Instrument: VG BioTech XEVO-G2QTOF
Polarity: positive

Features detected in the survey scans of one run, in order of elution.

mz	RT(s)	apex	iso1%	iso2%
94.044	637	1.3e2	-	-
132.532	637	1.3e2	-	-
101.073	637	1.9e2	-	-
165.982	637	1.6e2	-	-
281.244	637	1.6e2	-	-
91.502	637	1.8e2	-	-
256.916	637	1.4e2	-	-
142.120	637	1.2e2	-	-
195.994	637	1.5e2	-	-
254.247	637	1.2e2	-	-
114.018	637	1.2e2	-	-
99.512	638	1.2e2	-	-
301.215	638	1.2e2	-	-
223.988	638	4.2e2	-	-
176.092	638	1.2e2	-	-
188.954	638	1.6e2	-	-
284.263	638	1.3e2	-	-
139.985	640	4.1e2	-	-
156.988	640	1.4e2	-	-
171.152	640	1.3e2	-	-
131.535	641	1.8e2	-	-
142.125	641	1.4e2	-	-
143.956	641	1.2e2	-	-
224.168	641	3.5e2	-	-
223.982	641	1.5e2	-	-
130.160	641	1.4e2	-	-
188.959	641	1.3e2	-	-
140.995	641	2.7e2	-	-
178.986	641	1.2e2	-	-
99.510	641	1.2e2	-	-
182.959	642	3.1e2	-	-
313.908	642	1.4e2	-	-
110.019	642	2.6e2	-	-
149.933	642	2.4e2	-	-
109.522	642	1.8e2	-	-
297.240	642	1.3e2	-	-
190.958	643	2.8e2	-	-
85.076	643	1.8e2	-	-
160.095	643	1.2e2	-	-
112.519	643	4.8e2	-	-
281.254	643	1.4e2	-	-
113.016	643	3.8e2	-	-
160.984	643	2.2e2	-	-
142.121	643	2.5e2	-	-
186.980	644	3.7e2	-	-
284.912	644	3.5e2	-	-
267.267	644	3.1e2	-	-
141.984	644	2.8e2	-	-
188.958	644	1.4e2	-	-
91.503	645	4.2e2	-	-
354.408	645	2.6e2	-	-
130.051	645	1.3e2	-	-
131.533	645	3.0e2	-	-
114.016	645	1.6e2	-	-
281.243	645	1.7e2	-	-
128.109	645	1.5e2	-	-
110.021	646	2.1e2	-	-
132.531	646	1.7e2	-	-
223.992	646	2.3e2	-	-
186.985	646	2.6e2	-	-
224.163	646	3.4e2	-	-
113.017	647	2.9e2	-	-
449.106	647	1.3e2	-	-
89.507	647	1.2e2	-	-
149.931	647	1.8e2	-	-
140.995	647	1.6e2	-	-
279.234	647	1.4e2	-	-
656.267	648	1.2e2	-	-
112.521	648	2.7e2	-	-
163.038	648	2.0e2	-	-
148.057	648	1.3e2	-	-
655.289	648	2.7e2	-	-
181.125	648	1.8e2	-	-
482.319	648	1.7e2	-	-
255.227	648	2.5e2	-	-
1087.910	649	1.8e2	-	-
524.377	650	4.6e2	-	-
407.332	650	2.4e2	-	-
633.408	650	1.6e2	-	-
163.040	651	3.1e2	-	-
639.271	651	1.9e2	-	-
284.908	651	1.5e2	-	-
363.311	651	2.2e2	-	-
149.019	651	2.0e2	-	-
489.320	651	1.5e2	-	-
381.075	651	1.2e2	-	-
336.328	651	2.8e2	-	-
653.290	651	1.6e2	-	-
639.160	651	1.4e2	-	-
282.278	652	2.1e2	-	-
245.218	652	2.0e2	-	-
445.292	652	1.6e2	-	-
606.259	652	1.5e2	-	-
299.204	652	1.5e2	-	-
631.405	652	1.4e2	-	-
153.127	652	4.4e2	-	-
553.436	652	2.8e2	-	-
381.353	652	2.7e2	-	-
197.123	652	2.2e2	-	-
357.248	652	1.9e2	-	-
137.133	652	1.5e2	-	-
468.398	652	1.3e2	-	-
295.224	652	1.2e2	-	-
407.342	652	1.2e2	-	-
315.199	653	3.2e2	-	-
407.251	653	2.0e2	-	-
275.255	653	1.9e2	-	-
381.082	653	1.9e2	-	-
614.486	653	1.6e2	61	-
723.488	653	1.3e2	-	-
173.129	653	1.3e2	-	-
109.521	653	2.7e2	-	-
616.384	653	2.6e2	-	-
343.231	653	2.4e2	-	-
524.354	653	2.1e2	-	-
363.319	653	2.0e2	-	-
110.015	653	1.4e2	-	-
591.395	654	3.8e2	-	-
373.259	654	2.4e2	-	-
213.224	654	1.4e2	-	-
182.132	654	1.4e2	-	-
503.333	654	4.3e2	37	-
465.383	654	3.6e2	-	-
235.206	654	2.3e2	-	-
655.277	654	2.0e2	-	-
354.404	654	1.6e2	-	-
833.433	654	1.2e2	-	-
631.400	655	4.7e2	62	-
547.354	655	4.0e2	-	-
503.327	655	3.5e2	45	-
465.393	655	3.4e2	-	-
547.372	655	2.6e2	-	-
459.292	655	2.5e2	-	-
723.458	655	2.1e2	-	-
509.179	655	2.1e2	-	-
289.178	655	2.1e2	-	-
90.507	655	1.8e2	-	-
303.198	655	1.6e2	-	-
97.102	655	1.3e2	-	-
438.377	656	4.0e2	-	-
599.634	656	3.6e2	-	-
269.248	656	3.2e2	-	-
282.251	656	2.8e2	-	-
614.476	656	2.8e2	-	-
371.249	656	2.7e2	-	-
767.493	656	2.6e2	-	-
125.056	656	2.5e2	-	-
411.221	656	2.2e2	-	-
284.332	656	1.7e2	-	-
109.097	656	1.5e2	-	-
415.241	656	1.5e2	-	-
392.283	656	1.4e2	-	-
855.554	656	1.3e2	-	-
526.439	657	4.6e2	-	-
583.405	657	4.4e2	-	-
365.246	657	3.9e2	-	-
233.150	657	3.7e2	-	-
581.393	657	3.6e2	-	-
459.305	657	3.0e2	-	-
316.203	657	3.0e2	-	-
582.409	657	2.7e2	-	-
299.254	657	2.6e2	-	-
109.101	657	2.5e2	-	-
341.209	657	2.5e2	-	-
649.404	657	2.1e2	-	-
369.238	657	2.0e2	-	-
661.407	657	2.0e2	-	-
321.219	657	1.7e2	-	-
573.387	657	1.5e2	-	-
135.079	657	1.4e2	-	-
415.281	659	4.8e2	-	-
438.384	659	4.8e2	-	-
333.297	659	3.6e2	-	-
417.275	659	3.4e2	-	-
381.359	659	3.4e2	-	-
723.470	659	3.0e2	-	-
382.251	659	2.6e2	-	-
128.105	659	2.4e2	-	-
289.186	659	2.2e2	-	-
746.563	659	1.9e2	-	-
415.276	660	4.2e2	-	-
669.309	660	4.0e2	-	-
371.255	660	3.4e2	-	-
354.407	660	2.8e2	-	-
245.117	660	2.5e2	-	-
565.155	660	1.6e2	-	-
114.092	660	1.3e2	-	-
151.097	661	3.4e2	-	-
236.141	661	2.5e2	-	-
394.352	661	2.2e2	-	-
779.256	661	2.1e2	-	-
679.320	661	2.0e2	-	-
367.191	661	1.8e2	-	-
509.188	661	1.2e2	-	-
128.108	662	4.2e2	-	-
110.019	662	3.3e2	-	-
399.258	662	2.3e2	-	-
607.289	662	2.2e2	-	-
445.368	662	2.2e2	-	-
235.134	662	2.0e2	-	-
